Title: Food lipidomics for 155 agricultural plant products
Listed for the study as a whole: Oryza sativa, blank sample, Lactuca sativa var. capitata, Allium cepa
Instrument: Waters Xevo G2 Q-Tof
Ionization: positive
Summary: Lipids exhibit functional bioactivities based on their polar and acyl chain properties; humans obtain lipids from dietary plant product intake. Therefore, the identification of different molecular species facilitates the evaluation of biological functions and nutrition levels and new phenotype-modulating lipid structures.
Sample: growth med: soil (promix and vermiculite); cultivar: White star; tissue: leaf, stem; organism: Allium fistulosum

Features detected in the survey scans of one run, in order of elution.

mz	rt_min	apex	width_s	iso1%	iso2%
149.9330	0.04	8.0e2	3	-	-
190.9619	0.06	1.1e3	2	-	-
190.9487	0.07	5.0e2	2	-	-
170.1285	0.09	5.4e2	5	-	-
207.1565	0.10	4.4e2	1	-	-
188.9584	0.11	1.1e3	6	-	-
149.9312	0.11	8.6e2	9	-	-
144.9738	0.12	4.4e2	2	-	-
190.9580	0.12	7.5e2	3	-	-
103.9568	0.12	3.8e2	3	-	-
171.1445	0.13	3.2e2	2	-	-
147.9338	0.14	8.0e2	3	-	-
144.9833	0.16	1.2e3	6	-	-
391.2790	0.16	5.0e2	2	-	-
155.9775	0.16	3.0e2	5	-	-
182.9815	0.16	3.7e2	3	-	-
171.1491	0.16	3.2e2	3	-	-
182.9862	0.18	3.8e2	5	-	-
190.9613	0.20	4.4e2	6	-	-
190.9553	0.20	6.3e2	3	-	-
149.0244	0.20	3.6e2	3	-	-
146.9806	0.21	1.2e3	2	-	-
197.0024	0.21	4.4e2	4	-	-
171.1482	0.21	3.3e2	2	-	-
155.9732	0.21	4.0e2	4	-	-
391.2833	0.21	3.5e2	1	-	-
170.1256	0.22	4.1e2	2	-	-
188.9609	0.22	5.0e2	4	-	-
185.0814	0.23	3.9e2	2	-	-
123.0566	0.24	3.0e2	3	-	-
557.1310	0.24	6.8e2	2	42	-
231.0851	0.24	3.7e2	1	-	-
184.0827	0.25	1.2e3	4	-	-
427.1724	0.25	6.7e2	5	-	-
365.0732	0.25	4.7e2	2	-	-
180.0871	0.25	1.4e3	4	-	-
426.1477	0.25	6.4e2	2	-	-
195.1203	0.25	6.0e2	5	-	-
291.0853	0.25	3.3e2	3	-	-
155.1549	0.25	3.2e2	4	-	-
